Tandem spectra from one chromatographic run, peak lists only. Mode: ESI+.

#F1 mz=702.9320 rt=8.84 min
700.994[0.03]
700.497[0.14]
699.991[0.31]
699.492[0.82]
698.991[1.00]
698.489[0.09]
698.365[0.02]
362.927[0.03]
226.953[0.06]

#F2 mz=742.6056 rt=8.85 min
740.548[0.58]
740.216[0.37]
739.541[0.78]
698.498[0.36]
675.492[0.41]
673.492[0.37]
486.287[0.47]
485.285[0.56]
461.252[0.47]
431.234[0.37]
401.942[0.64]
399.757[0.41]
265.962[1.00]
226.948[0.95]

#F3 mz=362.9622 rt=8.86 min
361.219[0.39]
335.178[0.33]
317.217[0.33]
293.181[0.36]
243.096[0.33]
231.126[0.33]
226.950[1.00]
207.115[0.32]
206.135[0.44]
163.092[0.61]
160.973[0.34]
158.964[0.70]
157.029[0.41]
107.087[0.34]

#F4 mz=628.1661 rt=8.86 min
626.446[0.67]
626.172[0.61]
625.934[0.60]
623.049[0.51]
591.479[0.52]
563.427[0.62]
373.256[0.61]
372.242[0.49]
371.257[0.74]
365.137[0.82]
347.221[0.77]
317.171[1.00]
313.277[0.53]
226.944[0.57]

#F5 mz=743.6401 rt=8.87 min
741.535[0.47]
739.547[0.28]
698.478[0.37]
487.293[0.44]
486.284[0.37]
485.287[1.00]
471.298[0.29]
430.262[0.30]
403.226[0.26]
393.281[0.26]
327.153[0.30]
265.958[0.62]
251.093[0.35]
226.950[0.50]

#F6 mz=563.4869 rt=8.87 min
561.883[0.10]
561.438[0.44]
560.384[0.09]
549.495[0.09]
499.398[0.09]
488.311[0.09]
430.498[0.11]
348.009[0.09]
283.174[0.09]
275.229[0.08]
226.952[1.00]
223.098[0.09]
211.098[0.11]
158.965[0.32]

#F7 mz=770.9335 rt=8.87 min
768.599[0.31]
768.539[0.17]
767.856[0.23]
767.593[0.55]
699.497[0.28]
699.091[0.16]
498.900[0.30]
431.918[0.16]
430.915[0.17]
371.243[0.16]
362.929[0.28]
299.172[0.18]
265.966[0.21]
226.952[1.00]

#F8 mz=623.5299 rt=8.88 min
621.503[0.13]
621.447[0.27]
620.482[0.18]
395.368[0.30]
365.135[0.18]
364.216[0.13]
301.286[0.19]
259.058[0.12]
212.102[0.15]
211.128[0.22]
211.095[1.00]
203.006[0.14]
137.135[0.14]
107.085[0.20]

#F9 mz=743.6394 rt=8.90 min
741.684[0.17]
741.530[1.00]
740.530[0.20]
739.543[0.18]
673.538[0.17]
489.337[0.20]
487.299[0.23]
486.301[0.23]
469.918[0.18]
365.137[0.17]
265.962[0.53]
226.950[0.66]
173.152[0.16]
128.952[0.16]

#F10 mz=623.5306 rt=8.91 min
621.500[0.17]
621.453[0.25]
545.900[0.12]
395.368[0.47]
226.957[0.13]
212.099[0.20]
211.095[1.00]
174.137[0.11]
159.120[0.18]
145.099[0.17]
119.089[0.12]
117.085[0.11]
107.083[0.12]
96.088[0.13]

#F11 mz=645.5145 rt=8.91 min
643.463[0.38]
389.222[0.43]
387.229[0.22]
363.225[0.19]
335.186[0.27]
333.214[0.21]
333.160[0.22]
332.191[0.18]
331.177[0.19]
233.077[1.00]
232.911[0.20]
213.169[0.18]
179.114[0.18]
129.989[0.21]

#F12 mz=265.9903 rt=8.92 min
254.902[0.32]
249.185[0.39]
249.143[1.00]
242.878[0.31]
239.851[0.44]
225.842[0.31]
223.140[0.25]
222.128[0.32]
221.850[0.43]
209.084[0.29]
158.964[0.34]
129.986[0.37]
81.940[0.36]
80.089[0.31]

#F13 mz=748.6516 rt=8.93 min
746.590[0.50]
746.543[0.55]
746.138[0.49]
745.562[1.00]
744.554[0.64]
724.826[0.58]
711.413[0.84]
709.376[0.79]
584.686[0.46]
377.319[0.46]
303.129[0.44]
236.986[0.72]
203.095[0.46]
158.963[0.68]

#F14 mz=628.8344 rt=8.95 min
627.291[0.61]
626.754[0.43]
626.476[0.67]
626.028[0.54]
596.400[0.45]
563.469[0.54]
482.350[0.43]
373.233[0.93]
361.231[0.77]
345.203[1.00]
319.186[0.52]
317.200[0.63]
312.279[0.48]
226.958[0.56]

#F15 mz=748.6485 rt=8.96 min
746.592[0.43]
746.543[0.47]
746.512[0.65]
745.560[0.54]
745.508[0.67]
745.210[0.43]
745.068[0.52]
711.387[0.47]
709.376[1.00]
301.215[0.43]
281.060[0.45]
251.092[0.57]
197.979[0.45]
185.046[0.85]

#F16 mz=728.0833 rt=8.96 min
726.514[1.00]
725.753[0.19]
725.522[0.39]
709.570[0.18]
708.582[0.41]
699.489[0.21]
698.988[0.24]
698.491[0.53]
685.453[0.38]
661.450[0.25]
547.534[0.36]
469.293[0.20]
280.267[0.21]
262.255[0.30]

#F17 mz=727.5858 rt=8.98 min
725.993[0.57]
725.573[0.55]
725.514[0.95]
725.177[0.54]
724.837[0.45]
724.581[0.77]
724.272[0.38]
723.574[1.00]
706.159[0.69]
686.430[0.46]
685.441[0.57]
471.322[0.47]
365.141[0.35]
262.257[0.35]

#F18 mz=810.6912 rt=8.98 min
808.596[0.91]
807.632[0.50]
807.579[0.55]
807.295[0.47]
782.259[0.54]
777.575[0.63]
727.072[0.49]
727.003[0.53]
529.320[0.58]
296.143[0.54]
271.948[0.49]
266.986[0.47]
226.953[0.65]
129.984[1.00]

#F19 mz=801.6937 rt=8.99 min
799.625[0.77]
799.564[1.00]
798.603[0.39]
798.505[0.32]
797.836[0.29]
797.736[0.28]
797.608[0.64]
528.978[0.29]
519.290[0.29]
430.910[0.36]
353.075[0.28]
226.952[0.87]
169.063[0.34]
165.049[0.27]

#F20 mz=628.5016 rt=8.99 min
626.479[0.93]
626.435[0.41]
625.495[0.80]
625.454[1.00]
609.745[0.42]
561.439[0.45]
481.452[0.42]
373.237[0.42]
361.239[0.46]
349.225[0.42]
346.211[0.63]
318.214[0.51]
270.085[0.41]
226.955[0.53]

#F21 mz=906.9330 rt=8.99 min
905.173[0.26]
904.688[0.28]
904.634[0.47]
904.171[0.20]
903.663[1.00]
902.656[0.30]
634.882[0.23]
581.825[0.18]
498.912[0.34]
431.924[0.30]
430.914[0.30]
401.931[0.31]
362.925[0.59]
226.949[0.67]

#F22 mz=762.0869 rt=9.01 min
760.583[0.17]
760.565[0.12]
760.516[0.21]
759.574[0.28]
759.560[0.35]
758.580[0.22]
729.543[0.12]
729.511[0.10]
729.019[0.12]
728.510[0.25]
728.009[0.63]
727.508[1.00]
501.288[0.10]
158.970[0.13]

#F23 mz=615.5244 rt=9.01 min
613.492[0.28]
613.419[0.24]
593.209[0.20]
580.410[0.17]
373.278[0.17]
361.231[0.63]
318.217[0.17]
318.169[0.20]
317.174[1.00]
305.276[0.19]
249.028[0.16]
200.077[0.16]
158.977[0.19]
129.993[0.19]

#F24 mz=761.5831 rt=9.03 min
760.054[0.13]
759.549[0.16]
758.592[0.12]
758.533[0.10]
757.579[0.11]
729.014[0.06]
728.513[0.28]
728.010[0.27]
727.507[1.00]
727.004[0.09]
726.498[0.07]
352.913[0.08]
265.962[0.07]
226.948[0.09]

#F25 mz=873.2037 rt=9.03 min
871.666[1.00]
870.669[0.29]
870.631[0.31]
869.639[0.49]
605.893[0.22]
559.515[0.24]
469.927[0.27]
430.936[0.23]
430.903[0.25]
401.925[0.22]
362.925[0.31]
265.960[0.36]
261.217[0.21]
226.952[0.72]

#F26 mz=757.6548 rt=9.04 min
755.610[0.11]
755.567[0.18]
755.000[0.14]
728.511[0.31]
728.005[0.33]
727.505[1.00]
660.450[0.12]
499.279[0.08]
473.280[0.09]
471.295[0.13]
447.271[0.09]
373.250[0.08]
365.144[0.09]
215.086[0.10]

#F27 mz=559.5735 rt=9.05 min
557.351[0.68]
542.388[0.73]
526.473[0.75]
466.841[0.93]
421.212[1.00]
361.266[0.73]
321.143[0.80]
287.112[0.68]
277.165[0.91]
247.083[0.73]
234.124[0.88]
233.108[0.79]
198.009[0.64]
126.975[0.64]

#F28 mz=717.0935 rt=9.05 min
715.533[1.00]
714.528[0.73]
714.484[0.59]
713.666[0.33]
713.543[0.99]
713.486[0.88]
693.054[0.39]
497.060[0.34]
432.287[0.34]
371.238[0.52]
261.284[0.36]
226.950[0.65]
175.141[0.35]
173.153[0.45]

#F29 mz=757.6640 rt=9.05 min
755.594[0.10]
755.547[0.07]
755.535[0.10]
755.015[0.08]
753.636[0.07]
729.013[0.07]
728.512[0.25]
728.009[0.50]
727.511[1.00]
503.304[0.08]
365.140[0.10]
265.961[0.08]
226.950[0.11]
158.962[0.09]

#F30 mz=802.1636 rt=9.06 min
800.627[0.65]
800.538[0.32]
799.622[1.00]
798.622[0.10]
798.588[0.18]
779.717[0.11]
767.549[0.13]
728.003[0.15]
693.579[0.10]
601.439[0.10]
430.911[0.16]
362.929[0.24]
226.952[0.33]
200.949[0.09]

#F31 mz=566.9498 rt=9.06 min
563.466[0.13]
543.027[0.09]
501.361[0.09]
430.919[0.11]
393.365[0.11]
363.932[0.09]
362.932[0.33]
282.288[0.11]
281.143[0.09]
265.956[0.09]
226.950[1.00]
192.000[0.09]
158.964[0.35]
106.049[0.09]

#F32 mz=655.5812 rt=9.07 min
653.768[0.32]
653.514[1.00]
653.458[0.48]
582.812[0.32]
468.670[0.32]
401.243[0.34]
346.210[0.32]
345.212[0.38]
343.175[0.32]
314.207[0.34]
283.254[0.32]
236.178[0.34]
226.961[0.35]
221.077[0.35]

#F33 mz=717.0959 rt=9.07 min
715.550[0.76]
715.511[0.40]
715.021[0.24]
714.555[1.00]
714.502[0.38]
713.542[0.36]
713.487[0.35]
712.984[0.24]
488.330[0.24]
231.199[0.24]
226.953[0.33]
214.151[0.21]
185.133[0.42]
173.155[0.37]

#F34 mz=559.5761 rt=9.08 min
550.835[0.87]
536.458[0.80]
495.364[0.81]
467.310[0.96]
387.018[0.78]
321.165[0.91]
291.194[1.00]
287.200[0.93]
282.278[0.87]
261.106[0.89]
218.951[0.83]
215.058[0.89]
158.962[0.91]
129.984[0.85]

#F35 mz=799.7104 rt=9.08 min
797.577[0.44]
795.616[0.37]
728.520[0.76]
727.993[0.49]
727.501[0.58]
705.474[0.34]
660.471[0.42]
515.338[0.51]
495.833[0.34]
460.278[0.33]
366.136[0.40]
265.961[0.55]
226.950[1.00]
90.969[0.33]

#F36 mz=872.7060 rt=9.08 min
870.666[0.56]
870.620[0.45]
869.641[0.85]
868.673[0.37]
844.309[0.27]
838.581[0.37]
615.420[0.28]
566.889[0.31]
537.915[0.27]
469.924[0.31]
362.927[0.69]
352.032[0.31]
301.135[0.27]
226.952[1.00]

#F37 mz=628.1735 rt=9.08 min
628.164[0.61]
626.521[0.47]
626.487[0.52]
626.428[0.46]
626.262[0.27]
625.490[1.00]
541.027[0.27]
361.238[0.35]
347.252[0.28]
347.220[0.37]
345.238[0.27]
343.190[0.41]
226.951[0.39]
216.922[0.40]

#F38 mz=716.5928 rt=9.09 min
715.022[0.33]
714.549[0.60]
713.552[1.00]
712.562[0.36]
712.480[0.35]
561.399[0.32]
430.257[0.33]
232.203[0.39]
231.197[0.31]
226.953[0.61]
214.159[0.41]
185.134[0.33]
173.149[0.95]
115.112[0.35]

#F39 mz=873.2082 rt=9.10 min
871.640[1.00]
870.630[0.55]
870.137[0.27]
869.655[0.64]
843.589[0.34]
810.597[0.30]
537.911[0.35]
430.921[0.42]
401.951[0.30]
365.132[0.31]
362.928[0.28]
294.952[0.32]
265.963[0.43]
226.949[0.49]

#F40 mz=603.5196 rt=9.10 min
601.461[0.30]
535.427[0.18]
533.413[0.17]
495.279[0.23]
365.128[0.35]
348.223[0.61]
347.219[1.00]
319.187[0.51]
305.178[0.35]
301.177[0.21]
265.965[0.26]
265.142[0.18]
226.953[0.34]
129.987[0.30]

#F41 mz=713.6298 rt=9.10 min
711.995[0.28]
711.568[0.88]
711.507[1.00]
545.369[0.28]
402.225[0.32]
401.936[0.34]
401.222[0.35]
304.978[0.40]
231.196[0.37]
226.953[0.38]
214.147[0.39]
197.975[0.28]
175.141[0.33]
173.153[0.38]

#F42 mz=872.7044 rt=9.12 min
870.712[0.69]
870.692[0.56]
869.722[0.60]
869.681[0.57]
810.680[0.27]
613.444[0.33]
498.952[0.27]
469.954[0.34]
430.945[0.62]
365.160[0.58]
362.953[0.83]
333.979[0.42]
265.982[0.41]
226.970[1.00]

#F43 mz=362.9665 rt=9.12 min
361.293[0.63]
361.220[0.81]
316.926[0.48]
285.173[0.45]
227.989[0.35]
227.176[0.36]
226.969[1.00]
223.938[0.35]
203.084[0.35]
158.978[0.86]
152.060[0.36]
138.144[0.39]
94.943[0.52]
90.980[0.70]

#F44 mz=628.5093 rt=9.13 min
626.945[0.42]
626.548[0.35]
625.547[1.00]
624.567[0.30]
624.234[0.37]
488.964[0.32]
373.264[0.29]
348.248[0.38]
347.245[0.73]
345.274[0.37]
343.256[0.40]
318.198[0.41]
317.193[0.63]
133.004[0.35]

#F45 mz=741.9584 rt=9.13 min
739.598[0.38]
738.809[0.25]
738.658[0.31]
719.551[0.27]
713.148[0.26]
486.327[0.28]
485.326[0.62]
469.939[0.46]
265.981[1.00]
226.969[0.88]
197.982[0.24]
191.114[0.26]
157.009[0.24]
129.997[0.36]

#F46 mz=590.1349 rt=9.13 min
588.526[1.00]
588.457[0.57]
587.806[0.50]
587.591[0.83]
587.506[0.66]
587.438[0.54]
513.079[0.64]
466.013[0.68]
349.239[0.53]
294.223[0.50]
251.143[0.56]
249.178[0.59]
175.115[0.55]
130.003[0.56]

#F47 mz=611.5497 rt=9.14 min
609.455[0.67]
608.514[0.43]
574.779[0.44]
560.820[0.44]
500.939[0.54]
388.879[0.43]
359.266[0.40]
329.221[1.00]
327.221[0.49]
279.253[0.46]
226.975[0.41]
170.971[0.43]
169.062[0.44]
129.996[0.43]

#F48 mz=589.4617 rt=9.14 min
587.584[0.65]
587.512[1.00]
587.419[0.75]
586.451[0.59]
586.325[0.42]
558.434[0.52]
403.372[0.51]
360.005[0.44]
318.801[0.44]
291.223[0.42]
249.171[0.43]
226.963[0.67]
137.140[0.52]
107.982[0.52]

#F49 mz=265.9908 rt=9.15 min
263.268[0.59]
249.161[1.00]
247.141[0.60]
222.198[0.45]
221.869[0.29]
219.874[0.40]
209.131[0.60]
201.057[0.60]
197.988[0.63]
195.986[0.39]
194.106[0.43]

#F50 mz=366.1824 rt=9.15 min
364.391[0.59]
354.319[0.79]
349.220[0.56]
319.213[0.66]
309.157[0.60]
302.868[0.79]
261.046[0.63]
252.166[0.61]
250.155[0.57]
243.125[1.00]
241.122[0.60]
195.154[0.59]
148.983[0.73]
123.135[0.57]

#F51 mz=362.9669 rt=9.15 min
361.295[0.58]
360.282[0.32]
320.216[0.35]
320.127[0.32]
317.198[0.37]
303.183[0.31]
259.760[0.45]
252.090[0.42]
243.124[0.37]
226.966[1.00]
219.152[0.34]
158.972[0.82]
105.049[0.31]
90.985[0.31]

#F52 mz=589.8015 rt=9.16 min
588.012[0.76]
587.557[1.00]
587.461[0.89]
587.412[0.81]
586.990[0.80]
584.434[0.84]
566.044[0.96]
565.690[0.74]
553.881[0.89]
553.310[0.77]
348.204[0.74]
265.184[0.87]
179.070[0.79]
158.962[0.99]

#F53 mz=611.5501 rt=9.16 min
609.487[0.84]
609.449[0.59]
590.451[0.69]
590.077[0.55]
589.739[0.97]
589.402[0.77]
552.365[0.55]
523.346[0.49]
329.212[1.00]
328.206[0.48]
267.157[0.71]
236.989[0.51]
233.177[0.55]
155.069[0.61]

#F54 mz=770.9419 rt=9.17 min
769.012[0.26]
768.579[0.21]
768.540[0.40]
767.553[0.29]
734.491[0.21]
729.026[0.17]
727.520[0.18]
498.898[0.19]
487.293[0.25]
485.279[0.22]
430.924[0.25]
362.931[0.55]
294.940[0.28]
226.952[1.00]

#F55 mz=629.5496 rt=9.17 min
627.969[0.26]
627.485[0.52]
626.500[0.33]
623.421[0.20]
608.080[0.23]
559.370[0.35]
429.347[0.19]
333.195[0.20]
317.172[1.00]
263.058[0.21]
226.948[0.21]
195.095[0.20]
191.031[0.33]
158.964[0.24]

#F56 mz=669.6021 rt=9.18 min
667.792[0.38]
667.465[0.69]
667.125[1.00]
666.795[0.64]
666.542[0.21]
666.487[0.31]
665.975[0.23]
558.378[0.28]
401.944[0.16]
362.921[0.20]
361.235[0.19]
337.112[0.18]
265.962[0.42]
226.951[0.45]

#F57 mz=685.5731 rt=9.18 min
683.537[0.07]
682.532[0.12]
681.504[0.08]
668.110[0.06]
431.276[0.09]
403.238[0.19]
402.229[0.14]
401.809[0.05]
401.229[1.00]
347.189[0.07]
317.851[0.05]
158.959[0.08]
129.987[0.06]
126.943[0.06]

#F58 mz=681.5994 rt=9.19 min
679.558[0.12]
679.520[0.13]
679.468[0.15]
429.268[0.12]
402.235[0.11]
401.283[0.11]
401.229[1.00]
399.922[0.11]
399.224[0.08]
365.134[0.15]
297.162[0.09]
297.004[0.08]
238.985[0.09]
136.024[0.10]

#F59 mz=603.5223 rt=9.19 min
601.937[0.06]
601.473[0.12]
601.420[0.08]
365.126[0.07]
348.226[0.12]
347.220[1.00]
345.202[0.06]
319.184[0.06]
259.166[0.06]
230.920[0.06]
226.945[0.09]
158.964[0.13]
129.986[0.06]
88.904[0.06]

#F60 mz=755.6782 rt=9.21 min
753.557[1.00]
751.567[0.46]
728.511[0.31]
720.477[0.53]
719.463[0.31]
711.364[0.46]
692.565[0.29]
689.540[0.31]
614.871[0.35]
430.914[0.38]
365.132[0.40]
304.994[0.34]
226.953[0.67]
175.040[0.34]

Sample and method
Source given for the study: LapTop
Acquired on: maXis
Study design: 47 runs from 96-well plate positions, measured on a maXis instrument.
Data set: LapTop v2
MassIVE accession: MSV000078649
